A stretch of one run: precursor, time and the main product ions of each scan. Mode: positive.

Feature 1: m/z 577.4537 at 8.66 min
115.1129;12,
173.1537;27,
298.7448;11,
337.1043;17,
568.9327;56,
569.4339;35,
569.9348;17,
571.4132;18,
571.9164;13,
577.4484;100

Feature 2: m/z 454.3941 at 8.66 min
105.0684;12,
119.0842;9,
161.0955;11,
175.0134;12,
406.3669;10,
436.3742;100,
437.3781;20,
451.3348;15,
452.4692;11,
454.3901;45

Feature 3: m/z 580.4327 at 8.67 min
117.0898;16,
173.1490;22,
568.9333;25,
569.4362;50,
569.9359;29,
571.4161;25,
577.4457;67,
577.9476;69,
578.4485;34,
580.4251;100

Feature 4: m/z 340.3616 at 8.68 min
105.0346;2,
152.9713;1,
163.0754;11,
181.9002;1,
210.1562;1,
212.0975;1,
256.2568;1,
318.2863;1,
338.1098;8,
340.3569;100

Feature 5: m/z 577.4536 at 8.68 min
115.1120;15,
173.1530;13,
231.1966;9,
269.7195;8,
337.1003;8,
568.9324;56,
569.4355;33,
569.9382;17,
571.4117;13,
577.4478;100

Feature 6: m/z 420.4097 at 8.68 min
133.0851;40,
151.0968;95,
152.0996;18,
157.1056;8,
170.1994;8,
212.0975;8,
337.1082;10,
341.3412;12,
403.3777;100,
404.3826;34

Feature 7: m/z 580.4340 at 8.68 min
173.1528;35,
568.9337;33,
569.4352;25,
569.9369;15,
571.4114;29,
571.9094;18,
577.4444;59,
577.9486;66,
578.4493;35,
580.4261;100

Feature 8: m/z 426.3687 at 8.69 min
107.9720;64,
115.0807;67,
149.1325;64,
159.0805;72,
174.1517;61,
209.1055;69,
271.0412;67,
352.9208;67,
407.3344;100,
424.3491;64

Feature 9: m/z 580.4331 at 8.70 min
115.1117;17,
173.1544;20,
568.9337;29,
569.4360;34,
571.4111;25,
571.9094;18,
577.4464;63,
577.9479;68,
578.4488;26,
580.4268;100

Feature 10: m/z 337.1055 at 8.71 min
100.9600;1,
299.3167;1,
319.2340;1,
322.3071;1,
335.2197;1,
337.1047;100

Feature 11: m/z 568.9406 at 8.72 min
115.1124;34,
173.1536;51,
231.1956;39,
233.1737;27,
241.1963;20,
243.1754;25,
269.7180;44,
327.7630;26,
405.3242;20,
568.9323;100

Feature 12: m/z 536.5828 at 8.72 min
86.0045;6,
102.0918;6,
125.1343;6,
221.1416;6,
229.8025;7,
280.2728;8,
284.2955;31,
491.4409;6,
534.4888;10,
536.5769;100

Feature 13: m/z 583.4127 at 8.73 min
173.1546;12,
214.1550;11,
571.4109;15,
571.9130;15,
572.4152;15,
579.9248;91,
580.4268;100,
580.9273;56,
581.4286;35,
583.4069;40

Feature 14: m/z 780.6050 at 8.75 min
115.1111;9,
173.1545;16,
337.1049;12,
338.1050;7,
365.1355;100,
366.1402;6,
772.0890;8,
777.5612;7,
777.6274;6,
778.2747;6

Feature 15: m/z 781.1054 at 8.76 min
115.1122;18,
117.0900;12,
173.1554;10,
175.1320;13,
337.0985;35,
338.1108;10,
365.1345;100,
366.1374;16,
466.3763;8,
779.5919;12

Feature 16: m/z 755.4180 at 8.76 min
201.1636;9,
231.2032;10,
256.2090;9,
295.1622;10,
337.1045;100,
338.1042;35,
339.1117;9,
365.1322;17,
372.7910;9,
407.3382;9

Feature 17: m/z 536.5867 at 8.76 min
133.1018;26,
139.1466;20,
168.9979;24,
188.9799;21,
239.1426;20,
284.2929;100,
336.9584;30,
340.3583;34,
472.8138;21,
518.4328;22

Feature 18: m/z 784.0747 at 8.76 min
107.9678;8,
233.1725;8,
365.1361;100,
366.1384;21,
367.1464;6,
780.5911;37,
781.0950;38,
781.5927;46,
782.0880;15,
784.0714;30

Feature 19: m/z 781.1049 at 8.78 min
115.1135;8,
117.0912;9,
173.1559;8,
231.1944;6,
233.1664;9,
337.1017;10,
365.1354;100,
366.1409;20,
779.5919;7,
781.0977;52

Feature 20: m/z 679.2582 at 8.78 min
141.1104;7,
227.2042;6,
261.1121;13,
337.1052;55,
338.1050;17,
339.1190;4,
365.1351;100,
366.1395;34,
367.1458;10,
639.4890;4

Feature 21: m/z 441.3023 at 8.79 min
107.9637;8,
122.0444;8,
231.2065;9,
271.2426;12,
307.2682;16,
308.2746;17,
315.1602;8,
327.2733;12,
423.3585;8,
441.2972;100

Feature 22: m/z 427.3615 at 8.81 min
133.1018;17,
149.1314;13,
155.0835;13,
173.0925;12,
407.3284;15,
409.3463;100,
410.3545;32,
411.3503;14,
425.1653;11,
425.2874;26

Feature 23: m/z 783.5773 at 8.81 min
115.1116;9,
117.0919;7,
173.1539;5,
337.1018;10,
365.1362;100,
366.1399;22,
780.5942;41,
781.0958;57,
781.5958;23,
783.5716;36

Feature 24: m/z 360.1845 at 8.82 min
105.0333;49,
106.0379;7,
162.8185;5,
163.0755;100,
164.0799;22,
314.6855;4,
317.2017;4,
319.0635;4,
343.2208;4,
358.2241;4

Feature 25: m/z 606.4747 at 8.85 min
115.1120;7,
117.0917;7,
173.1529;7,
298.7359;7,
347.2717;7,
597.9584;30,
598.4646;16,
598.9545;9,
600.4393;7,
606.4678;100

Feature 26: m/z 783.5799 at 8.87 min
117.0915;7,
173.1524;8,
365.1347;100,
366.1381;23,
367.1423;5,
371.2373;4,
780.5907;33,
781.0933;50,
781.5953;31,
783.5713;47

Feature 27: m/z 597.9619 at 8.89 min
117.0875;27,
173.1535;74,
214.1555;34,
231.1950;100,
233.1762;41,
251.1793;27,
269.7206;63,
289.2328;57,
298.7389;25,
405.3134;22

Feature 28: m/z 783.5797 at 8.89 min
115.1122;20,
117.0915;17,
173.1526;19,
233.1737;12,
365.1346;100,
366.1390;35,
780.5942;81,
781.0959;89,
781.5963;52,
783.5693;71

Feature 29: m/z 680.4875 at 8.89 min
327.0776;19,
337.1043;58,
365.1358;100,
366.1458;27,
383.1409;36,
384.1464;16,
439.2035;33,
495.2680;26,
663.4539;79,
664.4579;37

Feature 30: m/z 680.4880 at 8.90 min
327.0759;14,
337.1056;57,
338.1055;15,
365.1353;100,
366.1363;28,
383.1398;29,
439.2034;32,
495.2638;16,
663.4525;63,
664.4559;42

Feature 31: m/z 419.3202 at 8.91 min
121.0296;11,
127.1471;20,
149.0226;100,
150.0261;14,
167.0364;20,
203.0945;6,
255.1950;6,
293.1709;9,
337.0995;13,
417.3369;15

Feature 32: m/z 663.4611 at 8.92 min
185.1341;12,
322.9097;10,
327.0780;45,
328.0844;17,
383.1383;38,
439.2004;19,
551.3250;14,
607.3904;31,
608.4072;27,
663.4515;100

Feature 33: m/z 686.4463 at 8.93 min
151.0814;25,
241.1982;23,
250.1511;21,
359.2656;25,
376.2815;24,
384.1505;34,
665.4682;31,
666.4619;23,
684.4934;32,
686.4401;100

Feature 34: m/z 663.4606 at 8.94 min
251.0429;11,
327.0793;46,
328.0854;13,
383.1380;32,
439.1996;21,
440.2055;12,
495.2692;15,
607.3899;35,
608.3903;17,
663.4524;100

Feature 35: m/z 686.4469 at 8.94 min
233.1727;12,
264.1819;11,
293.2152;14,
322.7287;10,
327.0749;15,
328.0798;11,
330.2496;10,
383.1388;13,
665.4520;15,
686.4391;100

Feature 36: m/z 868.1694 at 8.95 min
115.1120;32,
117.0912;18,
173.1498;17,
214.1585;12,
231.1938;20,
231.2276;13,
255.2299;15,
311.2177;12,
427.3043;14,
868.1588;100

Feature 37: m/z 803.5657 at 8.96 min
112.0860;16,
141.1134;100,
142.1185;16,
439.2084;15,
440.2011;12,
495.2657;39,
551.3246;19,
733.5134;15,
734.5172;14,
803.5634;37

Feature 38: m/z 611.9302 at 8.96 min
173.1542;10,
214.1578;15,
243.1752;8,
600.4285;13,
600.9303;17,
601.4345;11,
608.9465;100,
609.4464;87,
609.9490;57,
611.9241;85

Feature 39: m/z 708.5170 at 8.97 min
243.1689;7,
327.0770;16,
365.1358;100,
366.1415;25,
367.1376;9,
378.3745;7,
383.1457;8,
439.1962;21,
663.4575;11,
664.4515;11

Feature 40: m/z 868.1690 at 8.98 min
115.1131;24,
173.1535;22,
231.1873;11,
291.2151;10,
347.2697;11,
365.1400;14,
385.8088;9,
785.5454;10,
866.5469;9,
868.1561;100

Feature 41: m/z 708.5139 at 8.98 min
183.1411;7,
327.0797;10,
365.1358;100,
366.1370;33,
383.1411;14,
439.2007;20,
440.2001;13,
496.2631;8,
663.4570;30,
665.4489;9

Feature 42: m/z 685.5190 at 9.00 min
495.2614;54,
496.2645;82,
497.2715;44,
553.3326;77,
609.3949;58,
664.4614;100,
665.4630;95,
666.4619;53,
683.3710;47,
685.5169;94

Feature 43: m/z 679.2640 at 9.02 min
337.1052;62,
338.1082;16,
365.1367;100,
366.1390;40,
495.2654;56,
551.3284;60,
607.3877;36,
608.3943;17,
663.4528;66,
664.4555;25

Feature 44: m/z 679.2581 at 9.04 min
327.0771;21,
337.1042;55,
338.1107;15,
365.1365;100,
366.1376;21,
383.1427;23,
439.2027;40,
495.2599;18,
663.4510;83,
664.4539;33

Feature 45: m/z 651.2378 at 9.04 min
95.0964;5,
112.0929;4,
195.1464;6,
267.1664;5,
300.2324;6,
331.2635;5,
337.1045;100,
338.1066;17,
441.2917;7,
649.4961;13

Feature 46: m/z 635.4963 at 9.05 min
117.0904;8,
173.1525;11,
299.2377;7,
626.9741;19,
627.4767;17,
627.9615;8,
627.9924;7,
633.4165;10,
633.4874;11,
635.4879;100

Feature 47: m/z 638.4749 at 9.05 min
115.1107;15,
173.1531;16,
175.1322;17,
626.9698;34,
627.4816;22,
627.9762;14,
635.4874;100,
635.9942;75,
636.4908;70,
638.4691;82

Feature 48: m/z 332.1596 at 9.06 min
105.0321;21,
107.9644;3,
111.0848;4,
149.0599;100,
150.0607;10,
187.1069;4,
247.9012;5,
254.8773;4

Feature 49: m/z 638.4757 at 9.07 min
115.1116;10,
117.0906;10,
173.1534;15,
626.9707;16,
627.4816;11,
629.9515;11,
635.4903;72,
635.9895;61,
636.4939;43,
638.4679;100

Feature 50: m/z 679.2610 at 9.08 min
327.0790;21,
337.1049;50,
338.1078;13,
365.1349;100,
366.1377;30,
383.1355;8,
439.2052;15,
495.2690;11,
663.4540;20,
664.4524;9

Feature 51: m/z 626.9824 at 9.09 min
115.1118;42,
117.0931;16,
173.1538;51,
231.1945;17,
233.1711;37,
269.7204;29,
289.2366;19,
298.7350;29,
625.1229;21,
626.9783;100

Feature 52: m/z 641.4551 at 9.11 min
115.1121;5,
173.1528;12,
214.1522;8,
629.4499;5,
629.9565;6,
637.9661;97,
638.4677;100,
638.9692;46,
639.4686;18,
641.4480;32

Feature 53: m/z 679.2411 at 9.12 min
337.1045;64,
338.1070;14,
365.1355;100,
366.1386;37,
367.1397;9,
495.2619;5,
552.3342;4,
607.3906;5,
663.4495;13,
676.3701;4

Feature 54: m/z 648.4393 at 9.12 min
232.1142;7,
337.1049;100,
338.1034;22,
365.1385;8,
568.4806;12,
645.4904;11,
645.7963;10,
645.9500;12,
646.4544;10,
648.4390;15

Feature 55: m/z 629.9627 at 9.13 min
115.1113;37,
117.0909;42,
173.1526;100,
231.1939;32,
269.7216;31,
301.2121;36,
626.9763;99,
627.4764;52,
627.9803;39,
629.9557;77

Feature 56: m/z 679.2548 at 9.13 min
337.1039;51,
338.1092;9,
365.1359;100,
366.1380;37,
367.1401;5,
551.3364;4,
607.3953;5,
663.4513;8,
676.4694;5,
677.4454;5

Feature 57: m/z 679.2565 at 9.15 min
330.7432;5,
337.1050;56,
338.1075;13,
365.1345;100,
366.1386;19,
367.1402;7,
383.1352;5,
439.2075;8,
663.4554;5,
677.4651;5

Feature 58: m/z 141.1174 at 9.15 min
98.0704;6,
112.0867;27,
118.9650;7,
141.1134;100

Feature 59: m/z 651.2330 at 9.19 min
323.2941;5,
337.1034;100,
338.1062;19,
339.1050;5,
365.1342;5,
445.8564;4,
648.4327;5,
648.5468;7,
649.4729;4,
649.5360;5

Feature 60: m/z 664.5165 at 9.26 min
117.0926;12,
173.1511;12,
283.2644;6,
492.4029;5,
655.9947;15,
656.4961;8,
656.9990;7,
658.4727;6,
662.6066;7,
664.5076;100

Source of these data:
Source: Homo sapiens
Mass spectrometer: maXis
Preparation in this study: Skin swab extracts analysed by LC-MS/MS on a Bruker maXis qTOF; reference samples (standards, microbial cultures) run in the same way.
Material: skin swab
Data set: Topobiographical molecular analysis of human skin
